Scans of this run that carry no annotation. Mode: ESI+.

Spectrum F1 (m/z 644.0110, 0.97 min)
644.0131	390
642.3156	188
641.3410	999
314.1440	156
312.1667	232
268.0437	260
255.1387	211
244.1212	221
152.0556	307
112.0495	286

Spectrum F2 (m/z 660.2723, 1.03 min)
378.1820	153
264.1429	231
247.1345	164
246.1339	999
228.1239	126
218.1354	90
211.0578	87
200.1318	212
152.0561	101
115.0415	173

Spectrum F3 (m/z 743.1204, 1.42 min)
623.4508	57
623.0320	200
622.0295	999
569.0883	65
540.0072	132
477.9830	76
326.6636	88
152.0575	68
122.0962	456
105.0683	321

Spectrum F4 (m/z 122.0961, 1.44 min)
106.0751	115
105.0680	936
104.0601	338
103.0534	999
95.0504	139
80.0545	136
79.0538	797
78.9849	220
78.0296	121
77.0384	506

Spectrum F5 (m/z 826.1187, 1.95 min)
623.0310	163
622.0294	999
477.9858	40
280.1162	53
205.0971	144
188.0705	579

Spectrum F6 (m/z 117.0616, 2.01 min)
115.0561	151
96.0079	66
91.0540	999

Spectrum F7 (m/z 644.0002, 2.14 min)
644.0042	999
598.9637	131
553.2044	136
448.1898	126
398.2030	121
333.7559	180
243.1140	155
196.9445	142
189.0865	121
147.1175	131

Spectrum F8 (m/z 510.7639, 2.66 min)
477.2516	142
318.1853	161
211.1428	188
205.0980	271
188.0692	999
183.1502	270
129.1016	291
110.0731	160
86.0954	286
84.0783	176

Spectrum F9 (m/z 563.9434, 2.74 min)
462.2468	150
268.1659	130
189.0859	182
188.0712	999
187.1101	170
183.1507	212
159.0905	219
129.1016	133
86.0987	210
84.0805	165

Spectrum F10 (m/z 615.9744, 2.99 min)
587.1057	627
575.2849	669
492.4442	520
462.2010	446
386.3520	586
361.1997	503
338.6806	438
299.2213	578
162.0626	462
86.0960	999

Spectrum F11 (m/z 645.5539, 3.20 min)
644.0145	999
512.2920	144
389.2184	150
351.1839	153
333.7081	155
231.1268	205
217.1357	322
215.1460	150
210.1310	197
120.0850	139

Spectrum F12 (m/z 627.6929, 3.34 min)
624.0356	999
570.4926	144
541.0162	147
412.7080	156
399.2464	121
377.2064	121
287.1455	128
159.0935	125
110.0714	163
86.0963	168

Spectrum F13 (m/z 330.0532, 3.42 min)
285.1121	760
279.0364	718
269.1130	619
250.9383	999
236.0547	689
209.1299	605
188.1197	760
156.0134	732
124.0773	661
118.0884	619

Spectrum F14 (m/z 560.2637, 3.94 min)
560.2639	999
558.2376	24
557.2377	43
506.2438	39
459.5195	32
445.2150	33
416.2309	30
370.9095	26
337.2574	28
196.1215	24

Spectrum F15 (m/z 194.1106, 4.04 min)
185.1063	53
183.9882	60
136.0460	150
135.0445	999
135.0086	78
128.9883	74
119.0156	58
108.0524	195
107.0494	658
84.9581	66

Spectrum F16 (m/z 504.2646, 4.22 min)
504.2651	999
486.2529	232
476.0021	80
470.2645	78
468.2464	223
455.5455	121
406.2337	95
289.8158	104
262.1146	78
142.0322	85

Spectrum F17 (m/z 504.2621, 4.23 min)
504.2629	999
487.2502	138
486.2573	169
468.2446	56
462.0499	53
446.7694	53
425.8559	54
416.1536	88
354.8721	53
153.1441	52

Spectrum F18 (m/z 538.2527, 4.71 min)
538.2516	999
536.3101	111
502.2299	158
500.3746	147
461.7273	122
454.8197	89
449.2412	111
393.4237	87
349.9944	147
232.9126	122

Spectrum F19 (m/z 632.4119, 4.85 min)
483.2625	55
466.2585	77
465.2509	276
448.2442	54
447.2432	159
431.2759	109
373.2742	211
357.2658	52
356.2665	277
355.2632	999

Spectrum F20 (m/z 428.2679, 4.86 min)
411.2205	43
356.2666	310
355.2630	999
245.1556	47
213.1636	65

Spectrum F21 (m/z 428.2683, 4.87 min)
373.2727	49
356.2671	257
355.2634	999
337.2540	55
245.1553	59
159.1168	49

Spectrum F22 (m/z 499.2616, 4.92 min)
472.2783	48
471.2746	67
455.2634	114
454.2685	265
453.2579	999
435.2561	110
412.2448	42
409.1896	49
355.2842	47
355.2599	46

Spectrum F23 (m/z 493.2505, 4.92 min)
483.2664	214
467.2622	138
466.2562	329
465.2547	999
453.2553	149
448.2393	226
447.2407	837
431.2744	237
429.2298	419
393.2079	137

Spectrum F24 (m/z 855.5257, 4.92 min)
855.5283	999
483.2687	126
466.2673	209
465.2516	356
448.2450	129
447.2431	179
414.3016	293
280.1676	113
171.0786	93
118.0868	99

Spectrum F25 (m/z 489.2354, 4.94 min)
483.2543	164
465.2549	915
454.2616	225
453.2614	410
448.2422	272
447.2436	999
431.2709	278
429.2290	560
412.2238	124
411.2200	299

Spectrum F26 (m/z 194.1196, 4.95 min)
182.0222	100
163.1196	90
148.0761	64
136.0488	144
135.0435	999
126.9582	79
107.0482	390
93.0160	59
91.0531	135
84.9608	130

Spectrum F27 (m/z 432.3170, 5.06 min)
414.2971	619
321.0948	583
302.8582	583
256.9976	595
230.2105	999
213.0881	654
203.1801	857
188.1541	821
109.1034	619
90.9778	583

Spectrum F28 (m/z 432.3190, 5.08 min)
414.3013	999
339.2701	764
290.8957	480
253.9854	451
213.1622	725
200.0302	470
186.1166	529
172.1096	598
93.0679	578
90.9779	607

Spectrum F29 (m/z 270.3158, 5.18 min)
270.3181	852
250.1259	95
198.9321	133
189.9379	95
187.2260	232
186.2205	999
183.0868	97
135.0774	93
133.0993	110
84.9583	145

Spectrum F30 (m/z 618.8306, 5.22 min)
558.0164	449
541.0079	145
540.0046	999
477.9944	281
475.9966	129
455.9883	250
415.9734	108
413.9778	127
393.9656	185
331.9551	209

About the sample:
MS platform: maXis
Preparation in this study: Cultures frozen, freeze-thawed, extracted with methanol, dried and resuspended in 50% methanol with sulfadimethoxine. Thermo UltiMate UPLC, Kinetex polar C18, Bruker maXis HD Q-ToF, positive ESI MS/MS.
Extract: methanol
Run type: medium control
Time: 72 h anaerobic incubation
Strain: Porphyromonas sp. W7784
Medium: fecal culture medium with bile salts
Method: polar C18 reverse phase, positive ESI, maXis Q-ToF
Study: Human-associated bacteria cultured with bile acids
